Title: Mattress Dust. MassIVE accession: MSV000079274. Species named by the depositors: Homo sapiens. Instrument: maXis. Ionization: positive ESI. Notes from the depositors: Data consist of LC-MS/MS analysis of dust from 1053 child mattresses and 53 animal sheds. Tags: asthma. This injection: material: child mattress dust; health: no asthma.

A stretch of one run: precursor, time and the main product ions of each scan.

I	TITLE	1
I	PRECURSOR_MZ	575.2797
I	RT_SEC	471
|peak_mz|I|
|-----|-----|
|455.3305|7|
|495.3260|5|
|575.2808|100|
$$$$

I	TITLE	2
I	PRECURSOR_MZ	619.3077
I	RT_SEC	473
|peak_mz|I|
|-----|-----|
|133.0883|1|
|499.3617|6|
|500.3615|2|
|539.3510|3|
|619.3076|100|
$$$$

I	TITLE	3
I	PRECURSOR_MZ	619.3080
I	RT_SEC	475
|peak_mz|I|
|-----|-----|
|265.1057|2|
|283.2649|2|
|284.2634|2|
|499.3604|10|
|539.3542|3|
|619.3065|100|
$$$$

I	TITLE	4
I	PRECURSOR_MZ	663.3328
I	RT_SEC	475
|peak_mz|I|
|-----|-----|
|543.3886|4|
|544.3826|1|
|661.3942|2|
|663.3333|100|
$$$$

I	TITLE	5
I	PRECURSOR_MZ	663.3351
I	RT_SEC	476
|peak_mz|I|
|-----|-----|
|543.3862|4|
|544.3888|3|
|663.3344|100|
$$$$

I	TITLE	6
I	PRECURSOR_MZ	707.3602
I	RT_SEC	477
|peak_mz|I|
|-----|-----|
|606.4276|2|
|705.4060|5|
|707.3584|100|
$$$$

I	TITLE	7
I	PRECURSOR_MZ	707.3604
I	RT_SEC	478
|peak_mz|I|
|-----|-----|
|587.4132|3|
|605.4236|2|
|607.4327|2|
|705.4183|4|
|707.3588|100|
$$$$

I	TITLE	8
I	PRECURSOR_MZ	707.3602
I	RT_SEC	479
|peak_mz|I|
|-----|-----|
|587.4123|5|
|707.3608|100|
$$$$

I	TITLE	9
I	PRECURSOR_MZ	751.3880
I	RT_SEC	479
|peak_mz|I|
|-----|-----|
|631.4343|4|
|650.4551|5|
|651.4552|5|
|749.4429|4|
|751.3847|100|
$$$$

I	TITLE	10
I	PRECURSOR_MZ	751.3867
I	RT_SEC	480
|peak_mz|I|
|-----|-----|
|283.2632|6|
|402.3535|4|
|651.4497|4|
|751.3867|100|
$$$$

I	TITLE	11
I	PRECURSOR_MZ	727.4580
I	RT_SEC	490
|peak_mz|I|
|-----|-----|
|727.4563|100|
$$$$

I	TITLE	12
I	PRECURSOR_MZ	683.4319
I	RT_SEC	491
|peak_mz|I|
|-----|-----|
|597.3307|2|
|683.4324|100|
$$$$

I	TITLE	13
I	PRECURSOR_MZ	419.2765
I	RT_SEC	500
|peak_mz|I|
|-----|-----|
|171.0619|3|
|293.1361|5|
|294.1397|3|
|297.2778|30|
|298.2821|23|
|299.2831|4|
|315.2133|2|
|333.1610|2|
|377.2118|2|
|416.3767|2|
|417.3743|2|
|419.2753|100|
$$$$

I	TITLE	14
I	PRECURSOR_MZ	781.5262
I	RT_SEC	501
|peak_mz|I|
|-----|-----|
|781.5300|100|
$$$$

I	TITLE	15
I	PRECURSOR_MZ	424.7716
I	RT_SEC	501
|peak_mz|I|
|-----|-----|
|309.2786|40|
|310.2834|2|
|324.3254|100|
|325.3275|14|
|385.1768|3|
|386.1831|2|
$$$$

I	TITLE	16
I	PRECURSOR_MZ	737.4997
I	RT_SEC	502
|peak_mz|I|
|-----|-----|
|133.0845|1|
|737.4990|100|
$$$$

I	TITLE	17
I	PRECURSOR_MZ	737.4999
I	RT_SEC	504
|peak_mz|I|
|-----|-----|
|737.4969|100|
$$$$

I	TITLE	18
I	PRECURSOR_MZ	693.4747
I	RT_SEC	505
|peak_mz|I|
|-----|-----|
|133.0864|1|
|693.4736|100|
$$$$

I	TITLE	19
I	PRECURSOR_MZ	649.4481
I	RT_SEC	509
|peak_mz|I|
|-----|-----|
|649.4449|100|
$$$$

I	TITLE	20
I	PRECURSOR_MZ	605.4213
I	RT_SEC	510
|peak_mz|I|
|-----|-----|
|605.4190|100|
$$$$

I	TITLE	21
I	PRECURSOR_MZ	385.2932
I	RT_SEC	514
|peak_mz|I|
|-----|-----|
|297.2794|51|
|298.2822|11|
|385.2931|100|
$$$$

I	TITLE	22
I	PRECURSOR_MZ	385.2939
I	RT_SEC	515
|peak_mz|I|
|-----|-----|
|297.2794|78|
|298.2822|15|
|385.2926|100|
$$$$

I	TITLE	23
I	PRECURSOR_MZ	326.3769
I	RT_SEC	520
|peak_mz|I|
|-----|-----|
|186.2220|24|
|326.3777|100|
$$$$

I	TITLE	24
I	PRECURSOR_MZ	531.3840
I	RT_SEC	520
|peak_mz|I|
|-----|-----|
|296.3253|4|
|531.3848|100|
$$$$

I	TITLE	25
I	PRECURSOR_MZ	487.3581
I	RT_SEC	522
|peak_mz|I|
|-----|-----|
|311.2925|14|
|430.3882|4|
|487.3576|100|
$$$$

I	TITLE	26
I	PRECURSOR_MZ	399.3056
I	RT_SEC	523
|peak_mz|I|
|-----|-----|
|297.2818|5|
|309.2765|17|
|310.2810|4|
|311.2966|4|
|399.3055|100|
$$$$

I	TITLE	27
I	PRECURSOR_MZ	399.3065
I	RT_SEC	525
|peak_mz|I|
|-----|-----|
|283.2651|5|
|309.2783|16|
|310.2813|7|
|311.2944|7|
|399.3061|100|
$$$$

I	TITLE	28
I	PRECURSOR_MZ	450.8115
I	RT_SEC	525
|peak_mz|I|
|-----|-----|
|177.1082|7|
|369.2959|100|
|370.3013|25|
|437.2264|6|
$$$$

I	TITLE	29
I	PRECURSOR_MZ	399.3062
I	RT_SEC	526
|peak_mz|I|
|-----|-----|
|283.2587|6|
|309.2759|19|
|310.2800|8|
|311.2953|9|
|341.3079|5|
|399.3064|100|
$$$$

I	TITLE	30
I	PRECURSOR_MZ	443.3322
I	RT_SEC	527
|peak_mz|I|
|-----|-----|
|309.2772|44|
|310.2817|14|
|311.2917|13|
|312.2960|4|
|323.2890|4|
|443.3301|100|
$$$$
